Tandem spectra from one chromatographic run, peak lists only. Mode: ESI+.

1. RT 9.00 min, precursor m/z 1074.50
1068.584   999; 1065.323   919; 1065.532   777; 1052.534   774; 1050.508   707;
1058.493   694; 1067.578   658; 1069.593   637; 1060.616   633; 1055.980   593;
1059.540   558; 1064.371   558; 1053.597   536; 1062.005   497

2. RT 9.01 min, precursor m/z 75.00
59.051   999; 61.035   205; 69.045   161; 53.002   87; 55.055   63;
72.080   63; 60.081   53; 57.032   52; 56.050   51; 65.040   46;
51.026   41; 63.994   36; 60.043   28; 58.068   26

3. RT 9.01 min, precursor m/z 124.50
58.065   999; 118.087   957; 59.071   266; 59.050   132; 109.012   101;
121.029   99; 65.039   88; 70.064   71; 77.041   68; 81.029   56;
55.054   55; 119.093   52; 109.072   49; 72.081   46

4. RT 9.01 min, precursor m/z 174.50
135.042   999; 149.021   992; 162.110   871; 163.039   638; 143.114   605;
118.083   454; 133.065   430; 91.052   398; 84.079   394; 151.108   384;
130.089   383; 70.064   370; 157.092   364; 170.096   330

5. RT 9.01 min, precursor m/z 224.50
149.024   999; 188.071   723; 159.091   609; 205.159   525; 201.103   487;
146.062   424; 203.052   365; 165.054   358; 118.065   334; 130.065   319;
159.064   303; 132.081   281; 93.070   277; 160.073   264

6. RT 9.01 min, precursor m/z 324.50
301.137   999; 112.896   873; 197.930   834; 114.892   530; 149.023   502;
133.085   455; 322.252   443; 249.088   440; 283.171   440; 308.138   433;
317.112   381; 98.987   359; 321.142   354; 172.091   343

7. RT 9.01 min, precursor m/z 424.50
407.209   999; 421.245   966; 271.056   690; 399.252   670; 413.248   654;
421.174   462; 419.221   420; 133.085   402; 405.209   400; 414.257   393;
251.130   366; 207.031   361; 112.893   336; 221.081   317

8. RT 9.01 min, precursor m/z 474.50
443.290   999; 465.267   778; 341.019   653; 445.122   613; 429.095   405;
430.092   384; 466.269   378; 207.031   324; 459.190   318; 457.256   311;
446.131   301; 342.021   276; 147.065   253; 461.294   241

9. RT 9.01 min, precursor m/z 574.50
569.286   999; 567.253   609; 553.241   495; 552.297   374; 133.086   362;
564.348   330; 560.802   316; 545.306   312; 551.821   290; 571.283   258;
89.058   249; 562.318   243; 555.269   230; 557.204   230

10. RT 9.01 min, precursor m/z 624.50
610.184   999; 355.069   607; 611.188   517; 612.178   323; 613.187   258;
357.067   242; 221.084   240; 356.060   233; 281.049   215; 620.344   188;
611.823   163; 267.000   136; 282.043   135; 112.892   131

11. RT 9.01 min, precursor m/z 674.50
665.390   999; 665.887   929; 666.395   878; 659.312   806; 429.088   749;
669.296   639; 671.305   570; 664.338   547; 341.015   507; 661.333   446;
668.326   430; 561.254   363; 672.293   343; 666.288   341

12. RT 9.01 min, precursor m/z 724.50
713.348   999; 717.365   953; 460.256   575; 700.349   423; 718.323   376;
707.323   375; 519.282   366; 722.119   360; 217.118   357; 710.335   355;
547.278   343; 712.363   321; 708.854   320; 717.489   285

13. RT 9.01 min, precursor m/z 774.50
756.846   999; 757.342   889; 561.258   524; 761.397   520; 758.895   470;
757.849   373; 759.389   366; 432.207   360; 769.882   341; 770.399   334;
758.223   333; 762.399   326; 758.350   319; 750.909   303

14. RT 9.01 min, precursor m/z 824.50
801.389   999; 802.394   790; 824.490   566; 803.407   453; 804.559   443;
803.875   388; 814.402   371; 801.903   357; 816.389   349; 822.365   330;
807.466   306; 804.378   305; 792.368   302; 819.344   287

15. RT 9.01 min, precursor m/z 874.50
854.819   999; 870.901   908; 861.848   904; 863.405   885; 856.434   828;
871.488   761; 871.908   757; 872.859   686; 861.417   683; 864.873   680;
851.751   651; 858.419   601; 865.900   583; 112.894   536

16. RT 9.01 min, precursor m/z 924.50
908.214   999; 910.259   977; 921.422   825; 910.974   765; 902.692   711;
914.303   694; 909.951   668; 272.163   634; 917.350   618; 903.431   610;
916.174   541; 920.465   541; 908.472   539; 907.412   514

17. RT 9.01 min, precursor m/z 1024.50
1003.483   999; 1001.989   879; 1022.055   720; 1003.257   716; 1008.736   699;
1001.667   677; 1022.470   644; 1020.861   624; 1022.720   623; 1001.231   596;
986.435   589; 1021.286   583; 1000.661   556; 1002.961   556

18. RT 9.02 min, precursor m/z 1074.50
1065.479   999; 1068.590   927; 1053.513   773; 1062.641   732; 1061.469   724;
1058.801   657; 1057.459   582; 1055.022   554; 1050.805   553; 1070.580   537;
1055.299   530; 1061.237   509; 1072.531   491; 1068.422   487

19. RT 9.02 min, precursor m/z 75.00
59.050   999; 61.039   255; 69.043   171; 53.002   121; 53.037   97;
58.026   69; 60.079   60; 71.949   56; 54.004   40; 58.066   25

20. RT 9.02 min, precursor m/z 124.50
118.086   999; 58.064   753; 59.071   240; 59.049   224; 65.038   119;
72.079   114; 70.064   90; 91.054   86; 121.028   86; 104.106   71;
79.053   69; 108.046   55; 119.087   55; 117.066   55

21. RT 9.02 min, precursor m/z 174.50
149.022   999; 135.042   944; 84.080   939; 70.064   828; 162.111   779;
91.053   707; 171.110   578; 133.063   558; 157.094   555; 163.114   551;
105.067   524; 103.042   513; 143.117   505; 93.061   497

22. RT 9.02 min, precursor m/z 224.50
159.087   999; 149.022   902; 188.071   775; 118.066   666; 146.059   644;
130.065   639; 91.053   609; 205.156   553; 132.079   505; 93.068   485;
201.102   426; 77.037   404; 203.054   350; 165.056   335

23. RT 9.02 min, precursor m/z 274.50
149.023   999; 258.110   171; 150.027   131; 205.083   102; 104.106   71;
269.093   43; 121.030   40; 271.191   38; 260.181   34; 270.276   34;
272.189   30; 146.060   28; 239.144   28; 221.018   28

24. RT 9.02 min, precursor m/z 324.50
301.143   999; 317.116   641; 112.896   530; 133.089   406; 305.108   388;
311.152   365; 321.125   328; 307.123   321; 307.054   308; 316.209   271;
199.168   259; 307.263   256; 302.142   252; 314.100   242

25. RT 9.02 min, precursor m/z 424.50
407.205   999; 271.062   947; 207.034   912; 401.226   868; 421.241   755;
419.216   752; 415.283   751; 413.249   747; 133.086   664; 414.275   654;
400.237   639; 422.191   609; 112.897   587; 341.027   572

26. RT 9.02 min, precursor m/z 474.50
465.269   999; 443.286   982; 445.121   708; 341.019   704; 457.272   345;
429.086   344; 444.291   254; 342.020   246; 221.085   230; 453.217   230;
369.123   221; 466.280   215; 446.119   206; 447.120   192

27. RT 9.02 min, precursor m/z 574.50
569.295   999; 552.265   414; 571.263   363; 562.343   338; 557.249   281;
553.273   280; 555.316   280; 564.313   247; 563.311   237; 555.276   236;
567.268   227; 133.084   225; 511.314   216; 553.218   201

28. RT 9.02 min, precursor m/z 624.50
610.181   999; 611.183   635; 355.069   557; 612.189   463; 613.186   230;
356.073   218; 357.060   165; 221.084   161; 614.182   119; 622.353   111;
585.329   108; 281.050   106; 266.994   88; 371.119   79

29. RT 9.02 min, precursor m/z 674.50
665.391   999; 665.883   672; 657.305   638; 429.094   505; 659.305   477;
341.018   392; 666.394   382; 658.326   326; 430.085   308; 660.297   299;
555.313   262; 355.071   259; 221.081   245; 664.327   217

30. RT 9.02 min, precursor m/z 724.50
714.370   999; 717.372   875; 699.326   713; 705.369   672; 718.304   656;
707.356   647; 701.504   646; 547.301   571; 719.317   526; 701.349   498;
217.120   495; 397.277   486; 706.360   430; 718.377   415

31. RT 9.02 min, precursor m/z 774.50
756.844   999; 757.346   896; 761.392   855; 758.892   775; 759.388   689;
770.388   570; 762.400   475; 767.830   424; 769.889   404; 561.258   402;
759.219   394; 432.206   363; 750.909   360; 759.890   349

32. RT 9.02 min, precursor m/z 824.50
801.390   999; 824.489   698; 803.394   597; 805.421   539; 817.366   496;
802.408   424; 798.405   409; 808.381   403; 804.402   401; 816.379   357;
804.715   355; 807.447   344; 810.402   344; 561.249   336

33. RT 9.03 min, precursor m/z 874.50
855.468   999; 863.410   819; 861.870   741; 860.511   714; 872.149   667;
859.374   639; 856.868   614; 867.396   614; 853.869   612; 861.363   612;
843.389   605; 862.397   539; 855.096   486; 872.247   466

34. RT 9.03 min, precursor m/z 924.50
917.447   999; 907.435   944; 915.982   895; 921.996   771; 906.283   766;
910.493   672; 917.934   644; 916.084   643; 858.352   575; 921.356   525;
907.982   519; 921.805   496; 916.478   473; 912.449   472

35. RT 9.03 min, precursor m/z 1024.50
1018.255   999; 1003.500   918; 1019.985   868; 1008.491   805; 1005.001   786;
1015.837   736; 1012.460   733; 1017.763   696; 1005.233   658; 1009.593   601;
1005.676   560; 1007.460   560; 1001.280   559; 1007.237   546

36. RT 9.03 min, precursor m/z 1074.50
1060.287   999; 1053.522   993; 1058.293   939; 1054.498   929; 1056.237   831;
1071.504   806; 1065.435   804; 1064.477   803; 1065.142   803; 1056.622   797;
1054.315   763; 1070.536   736; 1063.191   733; 1057.360   699

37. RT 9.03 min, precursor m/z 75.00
59.049   999; 69.042   285; 61.033   128; 53.002   123; 60.047   89;
70.063   54; 70.042   50; 59.006   47; 56.048   45; 57.052   35;
72.081   34; 55.051   29; 73.067   26; 58.063   23

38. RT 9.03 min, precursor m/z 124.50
118.086   999; 58.066   699; 59.048   224; 59.073   159; 70.065   90;
84.046   90; 119.089   88; 104.104   74; 73.063   68; 91.055   65;
65.041   58; 121.029   56; 122.096   43; 109.011   43

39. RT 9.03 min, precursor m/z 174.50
162.114   999; 149.024   803; 135.045   594; 70.066   442; 84.083   409;
130.090   395; 91.054   372; 161.099   317; 143.118   304; 143.085   303;
170.096   302; 157.098   290; 135.088   289; 133.068   274

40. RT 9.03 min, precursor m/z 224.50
188.070   999; 203.051   814; 149.023   742; 130.064   713; 205.158   707;
201.101   658; 206.082   625; 159.066   508; 159.089   479; 165.053   473;
160.075   470; 220.183   429; 219.175   419; 118.064   407

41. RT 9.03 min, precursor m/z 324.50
301.139   999; 321.130   863; 112.894   860; 199.163   853; 111.115   820;
177.114   787; 309.190   737; 59.059   645; 317.107   635; 223.112   552;
307.233   540; 149.021   530; 305.205   513; 303.140   510

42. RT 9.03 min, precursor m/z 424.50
421.237   999; 271.057   882; 407.207   791; 243.102   744; 399.264   607;
112.896   599; 133.085   584; 417.202   504; 413.260   464; 409.183   463;
419.221   430; 405.169   422; 383.114   409; 221.086   397

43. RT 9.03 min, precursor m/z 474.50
443.285   999; 465.267   987; 341.016   642; 445.117   640; 429.088   352;
446.129   302; 466.273   286; 369.123   275; 221.083   248; 430.090   233;
458.272   217; 444.297   216; 460.308   188; 295.109   186

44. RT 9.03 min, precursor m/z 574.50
569.298   999; 562.344   723; 552.284   664; 553.233   546; 559.220   532;
567.289   511; 545.324   462; 571.287   446; 564.364   414; 555.264   412;
560.304   346; 559.792   334; 568.271   323; 557.288   319

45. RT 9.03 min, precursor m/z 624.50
610.186   999; 611.194   757; 355.070   471; 612.185   325; 356.077   156;
613.185   148; 221.085   110; 614.186   99; 604.261   98; 601.278   97;
357.071   97; 622.389   92; 295.109   81; 608.376   81

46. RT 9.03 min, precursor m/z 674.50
665.395   999; 659.312   715; 665.896   646; 429.091   547; 657.317   338;
430.098   322; 669.311   315; 341.017   314; 666.391   304; 671.308   280;
661.501   242; 661.317   230; 670.351   195; 355.078   186

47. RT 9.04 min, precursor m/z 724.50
717.378   999; 705.355   821; 217.119   800; 618.323   612; 398.212   519;
709.106   506; 710.325   486; 721.355   470; 701.496   464; 722.857   450;
719.392   374; 703.384   370; 709.661   355; 219.025   345

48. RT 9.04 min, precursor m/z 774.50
756.837   999; 757.342   792; 758.893   729; 759.393   676; 768.323   481;
750.906   416; 561.253   344; 769.877   315; 761.405   295; 751.402   281;
762.392   265; 761.893   264; 432.211   245; 771.386   235

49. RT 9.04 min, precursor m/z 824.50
824.498   999; 801.400   957; 804.404   634; 798.408   604; 802.397   567;
815.397   540; 811.736   529; 817.771   488; 814.408   488; 815.056   488;
805.763   473; 792.388   414; 820.379   408; 819.405   381

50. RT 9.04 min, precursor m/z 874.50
854.368   999; 868.489   855; 871.464   750; 853.855   723; 854.765   596;
852.835   573; 869.528   558; 860.888   552; 851.397   529; 856.349   513;
853.307   511; 852.401   510; 865.400   493; 853.454   489

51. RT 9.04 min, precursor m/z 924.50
912.214   999; 902.267   835; 907.460   603; 910.809   602; 898.559   597;
921.568   584; 906.253   559; 903.432   531; 908.955   508; 906.898   507;
900.813   506; 911.265   462; 910.962   462; 907.900   461

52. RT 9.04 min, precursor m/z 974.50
963.973   999; 957.483   988; 964.484   821; 957.701   648; 957.892   639;
965.081   573; 842.407   526; 957.286   504; 958.095   503; 965.485   478;
842.743   431; 961.889   367; 965.279   324; 954.802   323

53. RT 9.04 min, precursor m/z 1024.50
1018.012   999; 1001.449   718; 1009.914   644; 1020.658   625; 1011.009   622;
1006.989   607; 1003.464   590; 1024.502   555; 1011.167   553; 1001.068   551;
1004.236   551; 1009.481   535; 1002.954   515; 1007.227   515

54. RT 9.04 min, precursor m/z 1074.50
1067.583   999; 1060.808   624; 1065.505   594; 1055.509   573; 1056.052   573;
1054.490   478; 1062.639   466; 1062.530   465; 1057.501   464; 1055.183   462;
1053.514   462; 1063.515   451; 1066.542   450; 1056.983   449

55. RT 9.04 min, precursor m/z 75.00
59.051   999; 69.044   179; 61.038   167; 53.002   81; 60.052   71;
70.066   68; 53.040   53; 60.082   53; 58.065   33; 55.038   31;
72.082   29; 51.024   27; 64.013   27; 56.051   26

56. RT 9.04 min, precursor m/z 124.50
118.087   999; 58.066   639; 59.049   245; 59.074   187; 65.039   166;
72.080   162; 70.066   75; 122.098   73; 93.050   68; 121.029   68;
119.087   66; 60.082   55; 73.064   53; 117.070   51

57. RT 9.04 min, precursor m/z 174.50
135.044   999; 162.113   854; 149.022   796; 118.084   657; 70.065   524;
107.051   498; 84.081   461; 91.054   448; 130.088   434; 133.065   430;
163.041   409; 93.066   388; 84.958   368; 59.051   361

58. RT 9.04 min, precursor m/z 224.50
149.021   999; 188.072   999; 130.066   991; 206.081   949; 118.066   915;
159.093   642; 146.059   562; 170.060   530; 203.051   522; 132.079   491;
159.067   482; 205.156   471; 160.077   459; 165.055   382

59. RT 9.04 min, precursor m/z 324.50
301.142   999; 321.143   760; 317.115   757; 197.928   712; 305.155   457;
302.149   403; 307.119   372; 303.121   367; 315.123   356; 112.898   322;
311.203   318; 59.057   310; 127.078   307; 133.089   303

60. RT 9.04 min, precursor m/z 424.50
243.104   999; 421.235   719; 409.191   693; 407.210   586; 221.084   577;
185.115   495; 271.061   479; 413.260   453; 295.106   423; 112.896   420;
133.089   404; 341.023   384; 415.256   380; 399.262   327

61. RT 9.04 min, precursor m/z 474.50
443.282   999; 445.118   811; 341.015   767; 465.261   738; 429.092   537;
460.298   352; 221.083   348; 446.124   311; 342.019   245; 430.092   238;
147.065   222; 457.259   215; 451.195   213; 466.259   206

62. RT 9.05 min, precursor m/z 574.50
569.283   999; 562.343   480; 552.255   437; 551.274   406; 553.242   392;
545.313   360; 571.266   306; 557.259   280; 133.086   270; 553.830   257;
554.327   256; 564.352   228; 556.228   211; 555.254   210

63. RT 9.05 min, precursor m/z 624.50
610.179   999; 355.067   805; 611.193   570; 612.185   385; 356.068   295;
357.070   258; 281.054   211; 221.084   207; 267.002   156; 613.169   134;
614.175   128; 295.108   117; 604.307   106; 616.373   102

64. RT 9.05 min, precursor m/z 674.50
665.389   999; 665.887   755; 659.323   709; 666.389   484; 520.306   465;
429.096   332; 341.020   326; 355.074   280; 669.320   270; 657.309   253;
430.086   228; 668.781   227; 660.311   226; 667.879   214

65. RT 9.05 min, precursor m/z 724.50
717.347   999; 712.713   965; 217.119   861; 699.326   734; 712.342   688;
718.304   668; 712.849   662; 718.825   662; 701.488   659; 701.036   654;
707.359   633; 704.993   605; 711.346   585; 703.340   583

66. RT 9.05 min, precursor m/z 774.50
757.332   999; 750.900   799; 758.891   795; 756.839   745; 762.392   703;
761.384   552; 561.251   540; 770.385   505; 751.410   483; 759.387   468;
767.823   437; 761.883   410; 757.838   360; 759.891   351

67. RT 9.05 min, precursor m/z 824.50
801.390   999; 802.422   686; 805.413   646; 806.408   539; 803.378   520;
814.901   460; 780.057   387; 818.234   357; 804.404   343; 809.870   333;
822.079   314; 809.427   311; 815.377   294; 804.250   292

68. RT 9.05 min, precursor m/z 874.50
865.132   999; 859.419   789; 860.701   734; 843.897   705; 871.120   691;
871.380   686; 872.883   639; 861.875   633; 865.826   631; 843.378   625;
857.011   578; 852.857   577; 859.553   554; 855.943   526

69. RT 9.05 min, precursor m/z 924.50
913.752   999; 910.461   854; 907.384   770; 914.501   686; 907.576   679;
908.261   656; 920.376   602; 920.581   570; 904.081   539; 915.726   516;
922.279   514; 920.970   513; 919.142   513; 717.348   506

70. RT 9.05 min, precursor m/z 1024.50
1005.008   999; 1005.445   772; 1017.772   735; 1004.454   729; 1007.739   675;
1002.042   672; 1006.430   670; 1021.449   639; 1015.639   614; 1019.504   600;
1018.255   600; 1008.457   598; 1004.604   559; 1001.725   538

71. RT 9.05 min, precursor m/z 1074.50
1066.958   999; 1068.568   879; 1052.526   873; 1055.540   848; 1067.224   734;
1061.676   730; 1064.044   727; 1056.998   705; 1060.881   677; 1051.436   652;
1053.034   605; 1070.905   587; 1066.569   581; 1053.591   578

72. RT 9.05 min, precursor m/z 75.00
59.051   999; 69.046   145; 60.051   136; 53.003   134; 61.035   119;
57.066   69; 50.013   47; 56.052   45; 53.040   45; 72.083   43;
58.067   40; 70.064   30; 72.044   26; 55.054   23

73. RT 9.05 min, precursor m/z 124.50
58.066   999; 118.087   770; 59.072   254; 59.050   174; 65.040   140;
91.055   98; 72.081   96; 119.092   77; 70.067   71; 121.033   71;
109.014   70; 77.038   63; 115.051   56; 56.051   56

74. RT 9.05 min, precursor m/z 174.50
162.111   999; 135.043   943; 149.021   868; 70.064   797; 84.080   735;
130.084   647; 105.068   628; 143.117   538; 69.072   529; 91.054   516;
158.094   495; 107.054   483; 118.086   478; 84.960   452

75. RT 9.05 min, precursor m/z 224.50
149.023   999; 205.159   865; 188.071   717; 130.065   595; 146.058   411;
159.090   397; 118.063   392; 203.051   364; 159.065   349; 220.185   306;
160.078   292; 165.054   285; 131.075   283; 206.082   280

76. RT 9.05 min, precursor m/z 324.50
301.147   999; 321.131   612; 301.089   593; 112.895   554; 319.116   539;
302.129   521; 197.930   464; 59.059   421; 250.995   391; 111.116   390;
309.093   382; 317.113   365; 291.141   351; 249.091   343

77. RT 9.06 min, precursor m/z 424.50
243.099   999; 407.192   676; 409.197   652; 399.259   584; 421.186   500;
271.056   463; 112.895   435; 221.083   416; 413.242   408; 421.247   401;
414.263   383; 349.218   353; 133.082   324; 417.221   321

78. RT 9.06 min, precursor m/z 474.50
443.281   999; 465.264   847; 445.123   723; 429.084   708; 341.019   649;
221.084   347; 446.124   301; 457.271   294; 342.021   293; 273.072   274;
457.086   272; 147.064   261; 295.102   232; 459.172   227

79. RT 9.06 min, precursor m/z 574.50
569.284   999; 564.302   503; 567.287   494; 511.315   488; 562.347   412;
545.323   362; 133.084   348; 497.205   291; 553.217   287; 567.224   280;
555.223   277; 564.367   268; 571.283   258; 565.375   257

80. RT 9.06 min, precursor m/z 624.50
610.182   999; 355.070   650; 612.188   576; 611.186   575; 356.072   293;
221.088   187; 614.171   186; 281.053   181; 613.186   142; 608.388   137;
357.066   115; 622.369   111; 415.045   106; 602.300   92

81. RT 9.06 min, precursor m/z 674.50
665.384   999; 665.888   479; 666.392   469; 429.091   437; 660.327   350;
430.090   315; 341.017   307; 431.089   306; 671.314   303; 659.322   290;
221.084   233; 355.071   203; 671.750   202; 672.306   202

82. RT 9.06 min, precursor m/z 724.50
717.362   999; 703.334   873; 705.344   855; 713.352   811; 714.335   599;
709.342   596; 699.814   575; 721.293   536; 710.388   532; 631.848   519;
722.365   510; 560.336   491; 715.300   486; 695.339   481

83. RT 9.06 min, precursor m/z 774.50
757.344   999; 756.845   993; 758.890   824; 761.391   702; 759.380   657;
750.905   579; 758.228   479; 561.260   475; 751.404   373; 757.845   347;
768.340   334; 770.386   319; 761.901   302; 762.408   295

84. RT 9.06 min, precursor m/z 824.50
805.425   999; 801.389   809; 824.491   718; 806.420   680; 807.429   482;
814.393   383; 802.400   371; 820.331   346; 810.740   345; 818.608   319;
803.399   309; 819.776   302; 804.371   300; 821.723   274

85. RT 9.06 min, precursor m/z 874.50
860.130   999; 861.411   943; 863.417   896; 853.873   863; 853.376   837;
857.420   708; 872.865   688; 856.441   686; 864.160   630; 857.729   628;
853.004   604; 852.709   576; 856.750   553; 855.185   553

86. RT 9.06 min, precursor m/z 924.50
921.433   999; 910.732   885; 903.256   882; 906.261   857; 907.451   676;
903.389   648; 910.244   623; 912.270   622; 906.417   621; 911.383   570;
900.481   567; 922.032   524; 920.677   497; 918.979   468

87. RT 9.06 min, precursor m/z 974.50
957.482   999; 957.695   715; 964.479   709; 957.891   659; 963.976   494;
957.283   486; 965.484   471; 964.979   455; 965.280   375; 965.087   374;
951.452   372; 958.095   350; 842.420   342; 955.465   341

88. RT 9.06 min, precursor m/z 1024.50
1020.040   999; 998.011   881; 1008.459   842; 1006.988   841; 1003.973   840;
1009.631   725; 1012.879   725; 1022.516   685; 1000.475   680; 1005.248   679;
1018.234   639; 1016.813   638; 1001.036   632; 1005.493   632

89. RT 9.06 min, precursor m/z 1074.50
1061.523   999; 1056.404   835; 1058.017   709; 1021.439   699; 1054.482   678;
1053.190   657; 1060.530   627; 1070.522   581; 1072.553   580; 1059.509   575;
1072.873   556; 1034.485   546; 1062.622   528; 1056.530   525

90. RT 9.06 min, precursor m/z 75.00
59.051   999; 61.038   229; 53.002   130; 69.045   122; 58.869   55;
56.052   52; 65.042   50; 53.039   45; 72.079   39; 64.031   37;
72.045   26; 70.065   26; 63.996   25; 55.055   23

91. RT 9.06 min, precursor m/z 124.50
118.086   999; 58.064   574; 59.071   179; 59.049   120; 121.030   114;
70.067   84; 119.087   79; 65.039   76; 77.038   68; 73.065   52;
57.048   49; 104.106   48; 72.082   48; 92.053   43

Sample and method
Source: Homo sapiens
Mass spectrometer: TripleTOF 5600+
Study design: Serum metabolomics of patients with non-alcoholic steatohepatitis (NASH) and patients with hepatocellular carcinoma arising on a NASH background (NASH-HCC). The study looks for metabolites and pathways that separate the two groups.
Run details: material: serum; method: SWATH positive mode; clinical group: NASH without carcinoma
Study: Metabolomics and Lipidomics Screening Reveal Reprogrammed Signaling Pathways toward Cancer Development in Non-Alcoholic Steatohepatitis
